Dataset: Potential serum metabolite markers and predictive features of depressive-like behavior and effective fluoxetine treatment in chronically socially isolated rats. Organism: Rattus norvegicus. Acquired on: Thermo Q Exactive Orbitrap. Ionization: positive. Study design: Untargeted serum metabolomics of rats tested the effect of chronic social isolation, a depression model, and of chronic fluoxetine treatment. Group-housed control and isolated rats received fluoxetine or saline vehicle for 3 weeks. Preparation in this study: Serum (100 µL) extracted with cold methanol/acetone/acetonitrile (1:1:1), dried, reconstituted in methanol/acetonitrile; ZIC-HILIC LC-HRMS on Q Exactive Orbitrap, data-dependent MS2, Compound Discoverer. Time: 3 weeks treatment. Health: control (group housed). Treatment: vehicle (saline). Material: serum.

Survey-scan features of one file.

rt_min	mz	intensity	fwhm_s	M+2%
0.98	166.0414	6.6e5	20	-
0.98	125.0149	5.4e5	24	-
0.98	164.0524	4.6e5	10	-
0.98	171.1487	3.9e5	17	-
0.98	872.7660	3.8e5	17	-
0.98	209.0537	3.7e5	20	-
0.98	179.0621	3.2e5	13	-
0.98	122.0961	2.8e5	44	-
0.98	123.0801	2.7e5	10	-
0.98	194.1171	2.5e5	20	-
0.98	168.0383	2.2e5	24	-
0.98	336.1718	1.7e5	13	-
0.98	235.1683	1.7e5	13	-
0.98	848.7655	1.7e5	20	-
0.98	169.0854	1.6e5	23	-
0.98	251.1846	1.6e5	24	-
0.98	139.0751	1.2e5	17	-
0.98	899.7843	1.0e5	17	-
0.98	167.1062	9.6e4	13	-
0.98	328.3197	9.1e4	24	-
0.98	171.1376	8.5e4	34	-
0.98	109.0646	8.0e4	17	-
1.04	61.0397	1.5e6	13	-
1.04	99.0802	1.4e6	13	-
1.04	114.0911	1.3e6	17	-
1.04	283.1740	1.1e6	10	-
1.04	116.0703	1.1e6	24	-
1.04	84.0572	1.0e6	27	-
1.04	83.0628	8.4e5	17	-
1.04	106.0649	8.3e5	13	-
1.04	104.1067	7.6e5	59	-
1.04	874.7812	5.1e5	17	-
1.04	226.1431	4.5e5	10	-
1.04	145.0757	4.4e5	10	-
1.04	73.0647	3.9e5	10	-
1.04	139.1114	3.9e5	13	-
1.04	138.9944	3.8e5	24	-
1.04	600.4659	3.6e5	24	-
1.04	130.0648	3.3e5	20	-
1.04	627.5328	3.3e5	20	-
1.04	102.0659	3.0e5	24	-
1.04	83.0492	2.9e5	23	-
1.04	156.1015	2.3e5	10	-
1.04	253.1000	2.3e5	10	-
1.04	101.0707	2.3e5	20	-
1.04	83.0647	2.0e5	27	-
1.04	83.0685	1.9e5	20	-
1.04	120.0805	1.8e5	20	-
1.04	126.0910	1.4e5	23	-
1.04	599.5015	1.3e5	20	-
1.04	614.4817	1.1e5	20	-
1.04	209.1167	7.8e4	27	-
1.04	391.2830	7.7e4	27	-
1.09	74.0599	1.6e6	20	-
1.09	195.0566	4.7e5	10	-
1.09	170.1171	3.4e5	24	-
1.09	206.1169	3.2e5	13	-
1.09	67.0416	2.1e5	27	-
1.09	156.0804	1.4e5	21	-
1.09	83.0515	1.2e5	20	-
1.09	144.0804	1.1e5	34	-
1.09	125.0706	1.1e5	14	-
1.09	520.3311	8.9e4	14	-
1.15	163.0304	1.6e6	14	32
1.15	141.0694	1.5e6	17	-
1.15	179.0252	1.3e6	14	-
1.15	208.1325	1.0e6	10	-
1.15	128.0617	6.5e5	14	-
1.15	206.0538	5.0e5	17	-
1.15	181.0223	4.2e5	10	-
1.15	115.0540	4.0e5	20	-
1.15	182.0959	3.6e5	14	-
1.15	168.0802	3.5e5	10	-
1.15	187.0304	3.4e5	21	-
1.15	162.0225	3.0e5	14	-
1.15	192.1378	2.9e5	17	-
1.15	193.0409	2.9e5	10	-
1.15	153.0653	2.4e5	10	-
1.15	220.0516	2.2e5	10	-
1.15	137.0140	1.9e5	10	-
1.15	183.0381	1.6e5	24	-
1.15	264.0776	9.9e4	34	-
1.15	139.0112	7.7e4	21	-
1.15	108.0805	7.6e4	21	-
1.15	157.0643	6.9e4	21	-
1.15	118.1222	6.7e4	34	-
1.21	249.0684	1.3e6	14	-
1.21	206.1381	3.8e5	17	-
1.21	216.1013	3.5e5	14	-
1.21	150.0910	2.1e5	24	-
1.21	266.0933	1.5e5	14	-
1.21	368.3508	7.3e4	34	-
1.21	343.3386	6.5e4	34	-
1.21	116.1067	6.4e4	34	-
1.21	408.1166	5.7e4	14	-
1.21	139.0499	5.3e4	21	-
1.27	205.0965	4.0e5	10	-
1.27	111.0550	2.3e5	17	-
1.27	151.0861	2.2e5	21	-
1.27	158.0960	1.8e5	14	-
1.27	278.0932	1.7e5	11	-
1.32	256.0727	6.0e5	14	-
1.32	155.0699	2.0e5	10	-
1.32	155.1175	7.9e4	27	-
1.32	335.2208	6.7e4	17	-
1.38	84.0639	1.3e6	14	-
1.38	141.0695	1.2e6	14	-
1.38	241.0762	5.8e5	17	-
1.38	195.0567	5.2e5	14	-
1.38	181.0410	5.0e5	14	-
1.38	170.0722	4.2e5	14	-
1.38	268.1534	4.2e5	21	-
1.38	60.0185	4.2e5	17	-
1.38	169.0644	4.1e5	14	-
1.38	165.1018	3.9e5	14	-
1.38	204.0570	3.8e5	14	-
1.38	242.0620	2.8e5	27	-
1.38	250.1426	2.4e5	10	-
1.38	60.5177	1.5e5	21	-
1.38	139.0305	1.4e5	24	-
1.38	164.0197	1.2e5	14	-
1.38	180.0384	9.8e4	21	-
1.38	146.0722	9.5e4	30	-
1.38	166.1223	5.1e4	14	-
1.44	238.0623	1.5e6	14	-
1.44	239.1386	9.7e5	10	-
1.44	240.0608	7.5e5	14	-
1.44	151.0961	6.4e5	13	-
1.44	212.1488	5.6e5	10	-
1.44	130.0648	4.7e5	23	-
1.44	134.0961	2.3e5	20	-
1.44	173.0780	1.4e5	14	-
1.44	162.0909	1.1e5	34	-
1.44	147.9833	5.2e4	27	-
1.44	228.1224	4.5e4	24	-
1.49	297.1434	9.3e5	10	-
1.49	226.1430	7.2e5	13	-
1.49	116.0703	7.0e5	52	-
1.49	98.0598	3.4e5	89	-
1.49	184.0963	3.3e5	36	-
1.49	161.0705	1.7e5	20	-
1.49	237.1227	1.1e5	16	-
1.49	214.1067	1.1e5	13	-
1.49	123.0802	6.0e4	23	-
1.55	158.0807	9.8e5	13	-
1.55	585.2682	8.0e5	20	-
1.55	89.0706	6.9e5	16	-
1.55	83.0574	6.9e5	33	-
1.55	212.1274	6.7e5	13	-
1.55	186.1119	6.5e5	13	-
1.55	88.0390	6.0e5	60	-
1.55	299.1377	4.4e5	16	-
1.55	101.0707	4.1e5	13	-
1.55	196.0962	4.0e5	10	-
1.55	108.0679	4.0e5	95	-
1.55	255.1115	3.9e5	10	-
1.55	193.0413	3.8e5	23	-
1.55	130.1587	3.6e5	36	-
1.55	172.0963	3.6e5	10	-
1.55	67.0416	3.0e5	65	-
1.55	155.0810	3.0e5	13	-
1.55	137.0706	2.7e5	13	-
1.55	198.1120	2.5e5	13	-
1.55	166.0858	2.4e5	23	-
1.55	143.0809	2.2e5	20	-
1.55	144.1015	2.2e5	13	-
1.55	142.0858	2.0e5	16	-
1.55	181.0966	1.9e5	13	-
1.55	170.1170	1.9e5	16	-
1.55	284.3301	1.8e5	36	-
1.55	216.1223	1.6e5	10	-
1.55	125.0706	1.6e5	23	-
1.55	80.0493	1.3e5	26	-
1.55	154.0857	1.3e5	13	-
1.55	251.1379	1.3e5	20	-
1.55	180.1013	1.3e5	16	-
1.55	83.0515	1.3e5	16	-
1.55	227.1383	1.1e5	10	-
1.55	164.0370	1.1e5	13	-
1.55	195.0380	1.1e5	30	-
1.55	144.0652	9.5e4	23	-
1.55	79.0412	8.9e4	13	-
1.55	103.9549	6.9e4	50	-
1.60	111.0550	1.5e6	13	-
1.60	208.1326	7.3e5	10	-
1.60	90.0547	6.1e5	59	-
1.60	219.1121	5.1e5	13	-
1.60	169.0966	4.1e5	10	-
1.60	213.1227	3.4e5	13	-
1.60	141.0654	3.2e5	23	-
1.60	242.0827	2.6e5	13	-
1.60	225.1227	2.1e5	20	-
1.60	110.0598	1.8e5	26	-
1.60	112.0753	1.7e5	20	-
1.60	180.0467	1.6e5	20	-
1.60	128.0702	1.4e5	23	-
1.60	141.1019	9.4e4	26	-
1.66	104.0703	2.3e5	26	-
1.71	177.1017	3.9e5	10	-
1.71	264.1141	3.8e5	13	-
1.71	195.1121	2.1e5	23	-
1.71	125.0085	1.3e5	42	-
1.77	139.0498	1.6e6	10	-
1.77	432.2790	1.2e6	10	-
1.77	149.1069	8.9e5	16	-
1.77	84.0572	8.2e5	55	-
1.77	166.0488	3.6e5	13	-
1.77	224.0553	3.1e5	13	-
1.77	83.0559	1.9e5	40	-
1.77	114.0659	1.8e5	16	-
1.82	609.2108	1.7e6	13	-
1.82	108.0441	1.4e6	10	-
1.82	611.2074	1.1e6	13	-
1.82	224.0595	6.0e5	32	-
1.82	114.0910	2.4e5	23	-
1.82	101.0369	1.6e5	23	-
1.82	131.0809	1.0e5	29	-
1.82	82.0524	5.6e4	37	-
1.88	475.3337	9.2e5	13	-
1.88	207.0456	9.1e5	23	-
1.88	219.1120	3.9e5	16	-
1.88	225.0968	3.5e5	26	-
1.88	125.0098	3.1e5	23	-
1.88	116.0571	1.6e5	39	-
1.88	223.9962	1.5e5	13	-
1.88	149.0145	1.4e5	39	-
1.88	67.0537	1.0e5	16	-
1.93	769.2087	9.1e5	13	64
1.93	60.0445	6.0e5	56	-
1.93	224.1076	3.7e5	29	-
1.98	129.0695	1.4e6	26	-
1.98	138.9942	1.4e6	29	-
1.98	207.0467	1.3e6	32	-
1.98	140.0258	1.2e6	29	-
1.98	447.1587	9.9e5	26	45
1.98	649.4737	9.9e5	13	-
1.98	207.0486	9.8e5	29	-
1.98	143.0852	7.7e5	29	-
1.98	168.0803	7.1e5	29	-
1.98	144.0930	6.9e5	32	-
1.98	225.0746	6.4e5	29	-
1.98	152.0258	5.5e5	29	-
1.98	172.0877	5.5e5	26	-
1.98	140.9912	5.1e5	26	-
1.98	166.0340	4.6e5	32	-
1.98	179.0534	3.7e5	26	-
1.98	167.0385	3.5e5	29	-
1.98	207.0427	3.4e5	23	-
1.98	152.0616	3.3e5	36	-
1.98	142.0648	2.5e5	26	-
1.98	143.0725	2.4e5	29	-
1.98	138.0095	2.3e5	29	-
1.98	116.0072	1.9e5	22	-
1.98	180.0385	1.8e5	26	-
1.98	98.9992	1.8e5	23	-
1.98	169.0837	1.7e5	13	-
1.98	127.0069	1.7e5	29	-
1.98	89.0375	1.5e5	13	-
1.98	154.0228	1.5e5	32	-
1.98	170.0959	1.4e5	39	-
1.98	91.0532	1.3e5	22	-
1.98	103.0531	1.2e5	19	-
2.04	141.0098	1.6e6	29	41
2.04	115.0538	1.5e6	26	-
2.04	408.2035	1.3e6	10	-
2.04	126.0910	8.2e5	19	-
2.04	116.0615	6.8e5	29	-
2.04	142.0229	5.4e5	22	-
2.04	410.2001	4.5e5	13	-
2.04	130.0774	4.2e5	26	-
2.04	209.0433	3.9e5	32	-
2.04	114.0102	3.7e5	26	-
2.04	182.0362	3.3e5	29	-
2.04	171.0799	3.0e5	26	-
2.04	102.0453	1.9e5	13	-
2.04	679.1611	1.7e5	32	-
2.04	66.0338	1.0e5	76	-
2.09	153.0694	1.7e6	29	-
2.09	154.0773	1.1e6	26	13
2.09	227.0779	9.9e5	26	-
2.09	224.0652	8.9e5	32	-
2.09	224.1045	6.5e5	29	-
2.09	224.1196	6.3e5	29	-
2.09	137.0143	2.6e5	32	-
2.09	223.0750	1.8e5	36	-
2.09	226.0419	1.3e5	39	-
2.09	207.0883	1.2e5	22	-
2.09	63.0223	1.2e5	23	-
2.09	163.0253	1.1e5	22	-
2.14	207.0648	8.5e5	29	-
2.14	178.0414	5.3e5	29	-
2.14	64.0158	3.9e5	65	-
2.14	144.0565	2.9e5	26	-
2.14	84.0441	2.6e5	82	-
2.14	226.0597	2.5e5	36	-
2.14	67.0540	1.7e5	16	-
2.14	89.0378	1.7e5	26	-
2.14	106.0649	1.7e5	36	-
2.14	127.0533	1.6e5	29	-
2.14	139.9975	1.2e5	29	-
2.14	170.0451	8.8e4	36	-
2.14	90.0460	7.4e4	23	-
2.20	168.0101	1.2e5	36	-
2.31	83.0806	7.0e4	27	-
2.36	141.1019	2.0e5	13	-
2.36	182.9849	6.9e4	27	-
2.36	220.0881	6.1e4	13	-
2.36	108.0806	4.6e4	27	-
2.36	106.0524	4.0e4	34	-
2.36	136.1118	2.1e4	24	-
2.42	231.1333	2.3e5	10	-
2.42	147.0914	1.7e5	13	-
2.42	198.0758	1.7e5	24	-
2.42	387.1387	1.6e5	30	-
2.42	125.0707	1.5e5	13	-
2.42	181.0790	1.1e5	13	-
2.42	66.7778	6.6e4	13	-
2.42	309.0989	6.1e4	13	-
2.42	119.0894	5.2e4	37	-
2.42	209.0915	5.0e4	17	-
2.42	368.1249	5.0e4	20	-
2.42	172.0965	3.3e4	17	-
2.42	328.3198	3.2e4	30	-
2.42	75.0997	2.4e4	20	-
2.47	116.0704	9.7e5	37	-
2.47	110.0599	8.0e5	10	-
2.47	190.0165	6.9e5	10	-
2.47	83.0577	4.8e5	13	-
2.47	217.1180	3.9e5	13	-
2.47	440.1938	3.2e5	13	-
2.47	261.1438	2.2e5	10	-
2.47	223.1438	2.0e5	13	-
2.47	238.1070	1.9e5	20	-
2.47	351.0159	1.8e5	13	-
2.47	146.0809	1.6e5	13	-
2.47	484.2201	1.5e5	10	-
2.47	241.1540	1.4e5	13	-
2.47	195.0761	1.3e5	13	-
2.47	442.1902	8.7e4	13	-
2.47	648.3788	7.4e4	13	-
2.47	112.0755	4.6e4	13	-
2.47	256.0630	3.8e4	13	-
2.47	222.1134	3.0e4	27	-
2.47	175.1307	2.0e4	30	-
2.47	196.1329	1.9e4	17	-
2.53	475.3339	3.9e5	13	-
2.53	366.3356	2.3e5	17	-
2.53	388.1322	2.2e5	33	-
2.53	281.1486	1.8e5	13	-
2.53	167.0733	1.8e5	13	-
2.53	370.3667	1.8e5	27	-
2.53	96.0442	1.7e5	10	-
2.53	329.0249	1.4e5	17	-
2.53	169.0968	1.0e5	13	-
2.53	390.3353	9.4e4	23	-
2.53	118.1225	7.5e4	17	-
2.53	343.3391	6.9e4	20	-
2.53	144.1017	5.4e4	34	-
2.53	194.1173	5.3e4	30	-
2.53	151.0751	4.9e4	13	-
2.53	158.1172	4.3e4	27	-
2.53	126.0547	4.3e4	17	-
2.53	338.3407	3.8e4	13	-
2.53	876.5556	3.6e4	30	-
2.53	384.3460	3.4e4	30	-
2.53	100.1118	2.9e4	30	-
2.53	236.0928	2.9e4	17	-
2.53	102.0548	2.8e4	30	-
2.53	356.3514	2.7e4	24	-
2.53	189.0800	2.6e4	30	-
2.53	131.0894	2.1e4	27	-
2.58	104.1068	9.1e5	33	-
2.58	608.3836	2.6e5	17	-
2.58	88.0755	1.8e5	37	-
2.58	307.0738	1.6e5	14	-
2.58	278.0935	1.5e5	30	-
2.58	140.0703	1.5e5	20	-
2.58	168.0764	1.2e5	14	-
2.58	112.0503	9.1e4	17	-
2.58	498.2870	7.7e4	10	-
2.58	228.1954	6.9e4	30	-
2.58	116.1068	6.5e4	37	-
2.58	245.1123	6.4e4	13	-
2.58	486.3929	6.3e4	20	-
2.58	280.0903	5.2e4	30	-
2.58	186.0758	4.9e4	24	-
2.58	141.1132	4.2e4	27	-
2.58	219.1737	3.9e4	30	-
2.58	250.1276	3.8e4	13	-
2.58	151.0962	3.6e4	23	-
2.58	296.1038	3.5e4	17	-
2.58	111.0550	3.5e4	30	-
2.58	128.1068	3.4e4	23	-
2.58	226.1062	2.8e4	27	-
2.58	209.1378	2.8e4	23	-
2.58	217.0967	2.8e4	20	-
2.58	267.1710	2.7e4	27	-
2.58	124.0584	2.7e4	17	-
2.58	243.1333	2.5e4	20	-
2.58	294.2268	2.5e4	23	-
